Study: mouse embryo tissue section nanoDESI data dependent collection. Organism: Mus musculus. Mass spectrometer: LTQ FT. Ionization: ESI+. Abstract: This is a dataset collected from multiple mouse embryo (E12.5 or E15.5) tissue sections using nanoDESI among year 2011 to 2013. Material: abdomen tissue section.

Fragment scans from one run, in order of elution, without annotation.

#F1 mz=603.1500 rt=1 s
	peak(574.1993, 100)
	peak(528.2302, 80)
	peak(498.3181, 52)
	peak(575.2355, 32)
	peak(529.2438, 26)
	peak(530.2662, 25)
	peak(430.2255, 21)
	peak(477.2187, 21)
	peak(484.2775, 21)
	peak(482.1750, 19)
	peak(384.1879, 16)
	peak(305.1803, 14)
	peak(499.2895, 14)
	peak(352.1609, 12)
	peak(531.2360, 9)
	peak(438.2394, 8)
	peak(512.2733, 8)
	peak(308.1690, 8)
	peak(373.2590, 8)
	peak(431.2046, 7)
	peak(402.2028, 5)
	peak(485.2798, 5)
	peak(483.2161, 4)
	peak(576.2728, 4)
	peak(478.3056, 3)
	peak(306.2119, 3)
	peak(387.2402, 3)
	peak(433.3355, 3)

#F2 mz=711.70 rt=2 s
	peak(679.3867, 100)
	peak(693.0200, 87)
	peak(694.0608, 85)
	peak(666.0680, 75)
	peak(683.3660, 75)
	peak(682.3419, 71)
	peak(678.7819, 59)
	peak(651.0825, 56)
	peak(564.2053, 51)
	peak(692.1631, 49)
	peak(569.2566, 48)
	peak(684.3135, 48)
	peak(652.3442, 46)
	peak(680.3848, 43)
	peak(653.4345, 42)
	peak(650.3658, 41)
	peak(405.2571, 40)
	peak(699.9738, 39)
	peak(613.1331, 39)
	peak(668.2828, 38)
	peak(563.1505, 37)
	peak(443.9760, 37)
	peak(665.2179, 37)
	peak(429.1822, 36)
	peak(605.0197, 36)
	peak(667.3917, 36)
	peak(591.2634, 34)
	peak(584.5253, 34)

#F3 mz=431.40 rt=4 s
	peak(402.2570, 100)
	peak(403.2275, 18)
	peak(326.1299, 11)
	peak(358.2151, 5)
	peak(305.2084, 4)
	peak(404.2490, 3)
	peak(340.1285, 3)
	peak(179.9238, 3)
	peak(327.1922, 2)

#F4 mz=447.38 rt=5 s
	peak(305.2165, 100)
	peak(163.8219, 38)
	peak(397.2478, 16)
	peak(372.9342, 16)
	peak(418.1887, 14)
	peak(329.0682, 11)
	peak(348.2283, 9)
	peak(374.1722, 6)
	peak(265.2704, 5)
	peak(430.1524, 5)
	peak(419.4810, 4)
	peak(368.3185, 3)
	peak(306.0942, 3)

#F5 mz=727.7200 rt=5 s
	peak(699.2424, 100)
	peak(653.2711, 37)
	peak(623.3901, 23)
	peak(700.3085, 13)
	peak(655.2544, 13)
	peak(373.1699, 10)
	peak(430.2360, 9)
	peak(555.2402, 8)
	peak(609.2983, 8)
	peak(509.2202, 7)
	peak(433.2246, 7)
	peak(607.3066, 7)
	peak(563.2784, 7)
	peak(477.3217, 6)
	peak(654.2130, 6)
	peak(667.5435, 5)
	peak(305.2597, 5)
	peak(308.1440, 5)
	peak(602.3644, 5)
	peak(637.3181, 3)
	peak(556.3475, 3)
	peak(624.3266, 3)
	peak(387.2334, 3)
	peak(352.3329, 3)
	peak(370.2737, 3)
	peak(498.3010, 2)
	peak(656.3159, 2)
	peak(683.4912, 2)

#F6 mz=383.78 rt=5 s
	peak(349.1631, 100)
	peak(366.0745, 47)
	peak(321.0940, 42)
	peak(365.0717, 35)
	peak(323.9886, 22)
	peak(367.1663, 17)
	peak(263.0473, 9)
	peak(236.1316, 9)
	peak(356.1179, 8)
	peak(283.1540, 8)
	peak(165.0521, 7)
	peak(272.1436, 7)
	peak(304.0547, 7)
	peak(292.9399, 7)
	peak(327.1985, 7)
	peak(208.2028, 6)
	peak(322.9526, 6)
	peak(273.1306, 6)
	peak(235.1771, 6)
	peak(325.0396, 5)
	peak(259.1762, 5)
	peak(196.8801, 5)
	peak(285.0053, 5)
	peak(257.9814, 5)
	peak(357.3661, 5)
	peak(294.0118, 4)
	peak(270.9395, 4)
	peak(223.0011, 4)

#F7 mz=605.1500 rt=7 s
	peak(576.3595, 100)
	peak(530.2522, 72)
	peak(585.9294, 61)
	peak(500.3438, 53)
	peak(587.0286, 42)
	peak(545.1989, 40)
	peak(532.3313, 39)
	peak(484.2000, 32)
	peak(575.5623, 27)
	peak(559.3610, 26)
	peak(572.3068, 26)
	peak(531.3152, 25)
	peak(486.4165, 24)
	peak(479.3235, 22)
	peak(430.1405, 20)
	peak(577.3606, 19)
	peak(493.1873, 19)
	peak(529.2574, 18)
	peak(507.0467, 18)
	peak(485.2530, 16)
	peak(506.0716, 16)
	peak(499.1807, 15)
	peak(587.9203, 14)
	peak(458.2312, 14)
	peak(573.3213, 13)
	peak(514.0948, 13)
	peak(561.3786, 12)
	peak(432.2961, 12)

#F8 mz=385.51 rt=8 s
	peak(349.1093, 100)
	peak(321.0989, 68)
	peak(367.1831, 23)
	peak(350.1875, 23)
	peak(358.1815, 21)
	peak(324.3615, 20)
	peak(322.1727, 16)
	peak(293.0955, 12)
	peak(368.0891, 8)
	peak(287.1975, 8)
	peak(366.1805, 7)
	peak(325.9928, 7)
	peak(339.0502, 4)
	peak(368.9318, 4)
	peak(217.1795, 4)
	peak(326.7011, 3)
	peak(260.9976, 3)
	peak(288.2438, 3)
	peak(357.3092, 2)
	peak(274.1166, 2)
	peak(259.7633, 2)
	peak(341.2593, 2)
	peak(338.0511, 2)

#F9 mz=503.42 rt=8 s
	peak(356.0959, 100)
	peak(474.2871, 31)
	peak(355.0787, 19)
	peak(484.1988, 18)
	peak(485.0454, 11)
	peak(429.2704, 9)
	peak(404.9333, 9)
	peak(459.3657, 8)
	peak(430.2586, 7)
	peak(361.1118, 7)
	peak(377.2997, 6)
	peak(390.1862, 6)
	peak(398.0627, 6)
	peak(384.2213, 5)
	peak(470.2867, 5)
	peak(486.1764, 5)
	peak(472.4835, 4)
	peak(283.3110, 4)
	peak(457.4642, 4)
	peak(376.4024, 4)
	peak(366.9593, 4)
	peak(379.2396, 4)
	peak(391.2396, 4)
	peak(431.4944, 3)
	peak(487.9580, 3)
	peak(434.7190, 3)
	peak(375.1091, 3)
	peak(365.3732, 3)

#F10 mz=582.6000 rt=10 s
	peak(261.0569, 100)
	peak(535.2932, 81)
	peak(262.1133, 80)
	peak(456.1982, 58)
	peak(553.1935, 52)
	peak(331.1712, 48)
	peak(343.1569, 47)
	peak(342.1779, 46)
	peak(330.1838, 34)
	peak(217.1241, 16)
	peak(563.6895, 14)
	peak(554.3389, 11)
	peak(455.3152, 9)
	peak(218.2175, 8)
	peak(413.9695, 8)
	peak(536.3834, 7)
	peak(534.1542, 6)
	peak(457.2826, 6)
	peak(549.4235, 6)
	peak(344.1721, 6)
	peak(205.0960, 5)
	peak(332.2387, 5)
	peak(345.1757, 4)
	peak(564.6412, 4)
	peak(391.0997, 3)
	peak(532.8126, 3)
	peak(410.2939, 3)
	peak(515.0369, 3)

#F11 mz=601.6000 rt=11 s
	peak(574.2609, 100)
	peak(528.1926, 85)
	peak(498.3682, 50)
	peak(530.2695, 22)
	peak(430.1784, 20)
	peak(482.1786, 17)
	peak(484.2180, 15)
	peak(384.1679, 15)
	peak(477.2819, 14)
	peak(305.2250, 12)
	peak(512.1882, 9)
	peak(373.1761, 8)
	peak(352.3542, 8)
	peak(438.2601, 7)
	peak(308.2336, 6)
	peak(402.0676, 5)
	peak(387.1393, 4)
	peak(556.2467, 3)
	peak(245.2262, 3)
	peak(433.2625, 3)
	peak(431.2106, 2)
	peak(583.1918, 2)

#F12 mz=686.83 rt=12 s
	peak(655.2916, 100)
	peak(437.3343, 86)
	peak(627.3475, 63)
	peak(560.1555, 40)
	peak(640.8818, 26)
	peak(338.2339, 24)
	peak(403.3285, 23)
	peak(559.4288, 19)
	peak(656.8456, 18)
	peak(389.3027, 18)
	peak(538.2563, 17)
	peak(670.7353, 16)
	peak(668.9245, 16)
	peak(659.2612, 16)
	peak(561.1539, 15)
	peak(667.3179, 15)
	peak(625.9629, 14)
	peak(435.0634, 14)
	peak(658.2231, 14)
	peak(679.6257, 13)
	peak(657.4687, 13)
	peak(539.1969, 13)
	peak(611.3568, 13)
	peak(618.2927, 13)
	peak(628.4100, 13)
	peak(543.8311, 12)
	peak(471.8972, 12)

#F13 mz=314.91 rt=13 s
	peak(284.0200, 100)
	peak(281.9129, 87)
	peak(203.0709, 64)
	peak(164.8975, 25)
	peak(268.3061, 22)
	peak(170.0444, 19)
	peak(123.9153, 18)
	peak(286.8170, 18)
	peak(188.2089, 17)
	peak(269.0885, 14)
	peak(180.0749, 12)
	peak(296.2927, 12)
	peak(255.2931, 9)
	peak(242.0039, 9)
	peak(146.9987, 8)
	peak(209.1479, 7)
	peak(246.0826, 7)
	peak(169.1425, 7)
	peak(187.1679, 6)
	peak(265.9493, 5)
	peak(285.9372, 5)
	peak(214.9502, 5)
	peak(301.7211, 5)
	peak(259.2712, 4)
	peak(119.0155, 4)

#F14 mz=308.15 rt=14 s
	peak(262.0559, 100)
	peak(280.1970, 81)
	peak(136.9780, 38)
	peak(279.1673, 30)
	peak(236.1986, 20)
	peak(195.1264, 18)
	peak(290.0833, 10)
	peak(278.1933, 9)
	peak(234.2028, 9)
	peak(263.2825, 7)
	peak(189.9366, 6)
	peak(281.1951, 6)
	peak(275.1800, 4)
	peak(249.1816, 3)
	peak(288.9946, 3)
	peak(181.1584, 3)
	peak(183.0034, 2)
	peak(149.1385, 2)
	peak(252.2805, 2)
	peak(196.2478, 2)

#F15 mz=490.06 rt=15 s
	peak(341.9617, 100)
	peak(472.0103, 84)
	peak(431.2159, 59)
	peak(471.1042, 52)
	peak(364.2109, 47)
	peak(430.1435, 45)
	peak(432.3887, 45)
	peak(391.1289, 43)
	peak(305.1192, 41)
	peak(342.9376, 40)
	peak(307.1967, 40)
	peak(306.3622, 35)
	peak(429.1382, 35)
	peak(461.3332, 33)
	peak(473.1002, 32)
	peak(378.1124, 31)
	peak(421.2220, 31)
	peak(457.3583, 30)
	peak(446.2158, 29)
	peak(462.3232, 26)
	peak(446.8647, 25)
	peak(412.9772, 24)
	peak(370.0748, 24)
	peak(417.2172, 21)
	peak(415.4450, 20)
	peak(433.2145, 20)
	peak(312.9002, 17)
	peak(444.1880, 16)

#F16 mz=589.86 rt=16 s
	peak(306.1569, 100)
	peak(305.1426, 72)
	peak(307.2202, 71)
	peak(557.4156, 25)
	peak(543.5745, 14)
	peak(531.5244, 13)
	peak(545.3937, 11)
	peak(572.5145, 11)
	peak(309.2944, 10)
	peak(515.6573, 10)
	peak(498.7166, 9)
	peak(529.4260, 9)
	peak(463.9167, 8)
	peak(281.3297, 8)
	peak(562.4675, 8)
	peak(561.4407, 8)
	peak(442.3433, 7)
	peak(571.6895, 7)
	peak(542.8019, 7)
	peak(530.3977, 7)
	peak(570.8154, 6)
	peak(223.1718, 6)
	peak(182.1203, 6)
	peak(485.3423, 6)
	peak(560.5884, 6)
	peak(532.4694, 5)
	peak(469.9139, 5)
	peak(255.1136, 5)

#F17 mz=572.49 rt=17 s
	peak(389.1208, 100)
	peak(390.2055, 28)
	peak(543.2194, 12)
	peak(544.3168, 6)
	peak(545.2579, 3)
	peak(430.0759, 3)
	peak(305.3090, 3)
	peak(536.4394, 2)

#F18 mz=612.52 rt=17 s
	peak(585.3306, 100)
	peak(579.4028, 94)
	peak(555.5957, 85)
	peak(430.4325, 74)
	peak(547.5211, 63)
	peak(594.7339, 63)
	peak(481.2799, 56)
	peak(597.3022, 55)
	peak(311.7761, 53)
	peak(259.1129, 52)
	peak(596.4868, 49)
	peak(301.1045, 49)
	peak(590.0004, 49)
	peak(186.9466, 48)
	peak(356.1921, 48)
	peak(551.5500, 44)
	peak(564.8201, 41)
	peak(373.3504, 41)
	peak(441.1107, 40)
	peak(355.1545, 37)
	peak(297.2616, 36)
	peak(499.2463, 36)
	peak(584.2896, 36)
	peak(576.6128, 34)
	peak(593.6904, 34)
	peak(340.1528, 34)
	peak(459.8955, 34)
	peak(413.0591, 34)

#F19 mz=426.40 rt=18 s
	peak(408.1293, 100)
	peak(362.0645, 24)
	peak(409.1243, 18)
	peak(378.2854, 17)
	peak(376.0542, 14)
	peak(380.1849, 13)
	peak(334.1867, 5)
	peak(363.0356, 5)
	peak(379.2515, 4)
	peak(348.1980, 4)
	peak(377.1261, 3)
	peak(332.2885, 2)
	peak(410.1968, 2)
	peak(381.3346, 2)

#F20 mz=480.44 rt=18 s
	peak(447.3212, 100)
	peak(405.2699, 98)
	peak(451.3345, 85)
	peak(461.4842, 58)
	peak(419.4415, 45)
	peak(375.3779, 38)
	peak(450.6953, 35)
	peak(288.9163, 33)
	peak(433.4098, 33)
	peak(333.2091, 32)
	peak(403.2416, 27)
	peak(361.2910, 27)
	peak(307.2076, 26)
	peak(319.2449, 24)
	peak(465.3363, 20)
	peak(389.3454, 20)
	peak(406.4552, 19)
	peak(186.8936, 18)
	peak(309.3282, 18)
	peak(462.5346, 17)
	peak(423.4897, 17)
	peak(452.2810, 17)
	peak(421.1379, 17)
	peak(404.1429, 16)
	peak(308.2388, 15)
	peak(466.3436, 14)
	peak(254.7972, 13)
	peak(359.2531, 13)

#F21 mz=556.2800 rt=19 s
	peak(527.2775, 100)
	peak(528.2675, 28)
	peak(451.2280, 12)
	peak(305.2263, 6)
	peak(483.2874, 5)
	peak(430.2610, 5)
	peak(529.2695, 5)
	peak(452.3192, 4)
	peak(499.3008, 3)

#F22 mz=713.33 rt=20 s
	peak(430.1912, 100)
	peak(405.0250, 3)

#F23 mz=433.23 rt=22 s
	peak(404.2313, 100)
	peak(405.2060, 49)
	peak(149.9761, 13)
	peak(387.3093, 12)
	peak(359.2041, 10)
	peak(328.2048, 9)
	peak(262.1642, 7)
	peak(406.2384, 7)
	peak(307.2015, 5)
	peak(342.1000, 4)
	peak(261.1637, 4)
	peak(308.2304, 4)
	peak(361.2350, 4)
	peak(326.0942, 4)
	peak(360.2267, 3)
	peak(305.0376, 3)
	peak(327.2039, 3)
	peak(415.1840, 3)
	peak(414.0627, 2)
	peak(388.3339, 2)

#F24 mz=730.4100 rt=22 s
	peak(701.3228, 100)
	peak(655.3569, 41)
	peak(625.4404, 20)
	peak(702.3008, 14)
	peak(611.2822, 13)
	peak(582.1021, 13)
	peak(656.2699, 13)
	peak(604.2880, 12)
	peak(670.5001, 10)
	peak(685.9766, 10)
	peak(654.2148, 10)
	peak(624.8127, 10)
	peak(697.2145, 9)
	peak(657.3664, 9)
	peak(565.4058, 9)
	peak(692.3520, 8)
	peak(700.2510, 7)
	peak(709.9031, 7)
	peak(434.4817, 7)
	peak(512.4503, 7)
	peak(714.2621, 6)
	peak(513.4647, 6)
	peak(603.3716, 6)
	peak(431.3152, 6)
	peak(374.2545, 5)
	peak(702.9534, 5)
	peak(711.0220, 5)
	peak(509.1323, 5)

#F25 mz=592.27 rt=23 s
	peak(546.1946, 100)
	peak(560.1873, 68)
	peak(518.1246, 55)
	peak(467.2869, 51)
	peak(342.1635, 50)
	peak(561.2367, 43)
	peak(547.2665, 36)
	peak(309.1747, 33)
	peak(354.2764, 28)
	peak(532.0416, 28)
	peak(308.1252, 27)
	peak(533.2095, 25)
	peak(564.2733, 24)
	peak(572.8936, 22)
	peak(519.3093, 21)
	peak(305.1496, 20)
	peak(573.7614, 20)
	peak(559.3992, 15)
	peak(574.7462, 13)
	peak(261.0965, 12)
	peak(458.8022, 12)
	peak(512.9207, 11)
	peak(466.2632, 11)
	peak(479.3320, 10)
	peak(575.5900, 10)
	peak(451.0470, 10)
	peak(343.1090, 10)
	peak(463.2450, 9)

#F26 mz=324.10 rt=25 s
	peak(295.0477, 100)
	peak(277.1302, 80)
	peak(221.1101, 69)
	peak(263.2980, 58)
	peak(142.9307, 49)
	peak(291.2903, 45)
	peak(305.1658, 37)
	peak(266.1800, 35)
	peak(264.3289, 32)
	peak(243.2966, 28)
	peak(262.2391, 27)
	peak(265.0734, 24)
	peak(109.9815, 22)
	peak(186.9987, 21)
	peak(164.8788, 21)
	peak(306.9859, 20)
	peak(248.9654, 19)
	peak(181.0298, 14)
	peak(233.1410, 13)
	peak(177.1254, 12)
	peak(203.0977, 12)
	peak(279.2915, 12)
	peak(246.1571, 8)
	peak(207.8793, 7)
	peak(240.7480, 6)
	peak(223.2372, 6)
	peak(195.1513, 4)
	peak(142.0025, 4)

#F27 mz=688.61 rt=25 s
	peak(405.2114, 100)
	peak(437.3375, 76)
	peak(629.3012, 64)
	peak(655.3076, 60)
	peak(613.7897, 33)
	peak(656.1641, 33)
	peak(389.4295, 28)
	peak(630.4744, 28)
	peak(669.3391, 27)
	peak(433.2183, 27)
	peak(628.0747, 27)
	peak(527.1170, 26)
	peak(406.3917, 26)
	peak(671.1619, 25)
	peak(643.2570, 22)
	peak(505.4483, 20)
	peak(305.2761, 20)
	peak(610.7090, 20)
	peak(585.9868, 18)

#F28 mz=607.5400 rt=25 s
	peak(563.2565, 100)
	peak(551.4287, 100)
	peak(495.4326, 94)
	peak(560.2589, 79)
	peak(588.3572, 70)
	peak(574.2841, 65)
	peak(578.3505, 64)
	peak(589.2546, 54)
	peak(494.3554, 50)
	peak(547.1652, 49)
	peak(532.2390, 40)
	peak(549.4402, 37)
	peak(546.3189, 33)
	peak(521.1472, 33)
	peak(434.3278, 32)
	peak(548.4952, 32)
	peak(524.8932, 31)
	peak(562.4940, 30)
	peak(561.4307, 29)
	peak(579.2844, 29)
	peak(364.2598, 27)
	peak(580.2196, 26)
	peak(575.3356, 25)
	peak(308.3586, 25)
	peak(350.3969, 24)
	peak(421.4938, 24)
	peak(533.2233, 23)
	peak(531.0497, 23)

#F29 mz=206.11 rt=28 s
	peak(146.9913, 100)
	peak(177.0063, 14)
	peak(160.0585, 12)
	peak(86.0395, 11)
	peak(177.8745, 4)
	peak(148.0515, 3)

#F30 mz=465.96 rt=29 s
	peak(435.2075, 100)
	peak(393.1676, 77)
	peak(437.3263, 41)
	peak(419.2980, 31)
	peak(420.5129, 30)
	peak(447.5140, 27)
	peak(421.3733, 25)
	peak(433.3032, 25)
	peak(306.1411, 23)
	peak(305.3160, 21)
	peak(289.0238, 21)
	peak(407.1457, 17)
	peak(168.0314, 15)
	peak(385.0596, 13)
	peak(425.2508, 12)
	peak(341.3030, 12)
	peak(395.4370, 12)
	peak(429.2736, 11)
	peak(317.1497, 11)
	peak(308.9288, 11)
	peak(448.8474, 11)
	peak(329.1178, 10)
	peak(261.0766, 10)
	peak(180.8570, 9)
	peak(350.7833, 9)
	peak(354.8583, 8)
	peak(416.1601, 8)
	peak(387.6811, 8)
